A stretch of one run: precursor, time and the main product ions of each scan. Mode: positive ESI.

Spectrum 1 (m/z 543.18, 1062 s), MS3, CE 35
381.200 100

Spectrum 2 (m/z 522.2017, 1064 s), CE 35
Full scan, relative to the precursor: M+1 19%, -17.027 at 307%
321.106 6
324.942 39
328.905 4
329.692 7
342.782 100
359.933 7
369.043 15
393.135 11
420.158 7
469.188 3
476.169 9
481.411 5
486.740 23
503.996 22
504.872 56

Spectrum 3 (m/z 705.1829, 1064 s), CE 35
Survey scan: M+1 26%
543.204 100
544.219 19

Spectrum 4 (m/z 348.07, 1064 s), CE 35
136.032 100
232.022 4
250.253 2
304.348 3

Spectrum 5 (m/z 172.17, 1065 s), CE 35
89.056 7
130.905 100
152.005 11
153.898 54

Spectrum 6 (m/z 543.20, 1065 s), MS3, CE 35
381.049 100
480.234 37

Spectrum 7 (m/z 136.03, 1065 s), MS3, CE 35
125.717 100

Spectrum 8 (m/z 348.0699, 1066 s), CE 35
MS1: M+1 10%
118.945 8
136.028 100
304.000 2
329.926 4
342.040 3

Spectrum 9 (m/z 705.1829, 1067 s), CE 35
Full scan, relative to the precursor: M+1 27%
526.370 3
543.188 100
544.305 38
625.508 4

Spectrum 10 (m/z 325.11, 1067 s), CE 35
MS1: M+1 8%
212.011 3
268.159 100
269.160 43

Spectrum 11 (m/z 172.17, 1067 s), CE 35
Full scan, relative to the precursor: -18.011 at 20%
98.047 13
112.060 27
144.107 14
153.055 8
154.074 100
155.134 16

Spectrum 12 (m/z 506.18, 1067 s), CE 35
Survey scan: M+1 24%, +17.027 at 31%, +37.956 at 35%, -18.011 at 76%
164.130 19
288.979 14
324.651 50
325.880 100
469.865 23

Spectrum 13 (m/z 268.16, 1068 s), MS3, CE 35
156.280 2
212.023 100
213.089 6
252.237 8

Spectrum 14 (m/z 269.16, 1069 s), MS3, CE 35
212.174 27
213.156 100
253.084 14

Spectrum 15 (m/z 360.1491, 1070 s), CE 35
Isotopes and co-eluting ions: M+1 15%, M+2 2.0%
162.979 5
197.910 3
258.930 3
276.722 6
288.916 9
306.340 2
306.970 8
316.929 2
324.872 100
342.289 16
342.900 69

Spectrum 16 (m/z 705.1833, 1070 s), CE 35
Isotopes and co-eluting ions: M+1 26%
543.191 100
544.118 2

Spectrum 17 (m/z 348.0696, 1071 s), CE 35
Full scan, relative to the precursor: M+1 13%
118.929 4
135.958 100

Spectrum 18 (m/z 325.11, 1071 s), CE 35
211.986 4
240.089 3
251.955 2
268.152 80
269.095 100
306.868 3

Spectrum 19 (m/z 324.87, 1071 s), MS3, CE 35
163.037 97
271.209 100

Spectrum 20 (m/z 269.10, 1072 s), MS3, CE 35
119.880 3
197.112 2
212.112 35
213.168 100
252.459 4
253.258 19

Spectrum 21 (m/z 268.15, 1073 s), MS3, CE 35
212.067 100
213.167 5
252.091 9

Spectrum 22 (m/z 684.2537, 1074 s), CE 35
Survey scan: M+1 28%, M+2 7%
306.938 4
325.040 15
343.157 10
487.000 23
504.132 36
504.941 100
648.058 9

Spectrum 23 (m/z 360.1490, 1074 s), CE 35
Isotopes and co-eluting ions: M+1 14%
180.106 2
197.937 3
279.091 5
289.125 10
306.164 5
306.927 4
324.070 3
324.847 95
338.314 2
342.721 100
351.916 2

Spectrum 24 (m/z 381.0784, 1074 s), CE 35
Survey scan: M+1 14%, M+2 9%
191.885 10
200.092 11
201.215 59
213.249 16
219.132 100
318.975 5
335.154 53
339.329 10
363.238 27

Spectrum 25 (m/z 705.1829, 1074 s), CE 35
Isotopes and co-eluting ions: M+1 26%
543.177 100

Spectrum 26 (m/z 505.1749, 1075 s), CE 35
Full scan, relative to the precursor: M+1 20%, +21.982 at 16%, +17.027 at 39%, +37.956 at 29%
324.932 42
469.410 13
486.823 100

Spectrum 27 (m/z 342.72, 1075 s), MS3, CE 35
180.910 100

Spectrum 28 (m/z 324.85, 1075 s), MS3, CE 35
78.554 66
126.806 28
257.513 100
289.164 47

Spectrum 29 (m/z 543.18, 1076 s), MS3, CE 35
363.385 100

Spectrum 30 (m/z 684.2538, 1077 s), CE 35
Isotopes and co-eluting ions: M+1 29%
306.797 2
324.887 42
341.281 3
342.739 12
359.041 5
424.728 2
474.133 5
486.889 100
504.826 82
637.997 9
645.933 2
647.892 3
668.167 3

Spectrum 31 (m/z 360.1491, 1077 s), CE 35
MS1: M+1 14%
198.029 2
276.797 3
279.157 3
279.782 2
288.936 11
306.045 2
306.993 10
324.252 15
324.927 100
342.001 12
342.819 78

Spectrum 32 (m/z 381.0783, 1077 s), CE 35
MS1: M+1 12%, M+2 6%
175.108 15
200.983 100
219.089 58
249.055 11
284.140 10
322.203 24

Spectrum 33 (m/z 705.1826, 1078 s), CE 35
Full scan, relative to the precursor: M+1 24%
543.297 100

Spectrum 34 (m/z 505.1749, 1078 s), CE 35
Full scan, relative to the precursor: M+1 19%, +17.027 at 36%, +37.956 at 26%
151.876 5
163.066 5
306.940 5
309.283 4
324.880 46
325.905 3
341.067 5
343.055 11
366.936 5
386.947 2
441.234 2
447.916 4
458.920 3
467.407 6
469.188 4
484.986 5
486.940 100

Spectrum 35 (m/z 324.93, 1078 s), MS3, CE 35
97.121 62
126.776 55
163.096 100

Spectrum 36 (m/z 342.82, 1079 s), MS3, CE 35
150.542 88
166.410 100

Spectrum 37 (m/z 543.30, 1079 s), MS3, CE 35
213.047 100

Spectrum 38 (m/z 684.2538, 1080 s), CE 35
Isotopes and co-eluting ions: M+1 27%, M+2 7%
324.875 8
343.080 10
427.910 5
486.856 72
504.851 100
642.438 3
674.972 11

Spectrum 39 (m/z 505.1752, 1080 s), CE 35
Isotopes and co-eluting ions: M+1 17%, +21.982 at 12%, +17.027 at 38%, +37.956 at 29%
310.072 10
324.778 9
325.401 11
343.228 19
378.997 15
386.223 12
415.933 9
459.063 7
467.316 56
469.321 51
472.546 33
486.747 100

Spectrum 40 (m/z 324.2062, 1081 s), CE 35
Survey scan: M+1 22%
212.167 3
268.135 100

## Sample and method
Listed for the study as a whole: food metagenome, blank sample
MS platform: LTQ-FT (Thermo Fisher Scientific)
Run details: organism: food metagenome; food: Tofu
Dataset: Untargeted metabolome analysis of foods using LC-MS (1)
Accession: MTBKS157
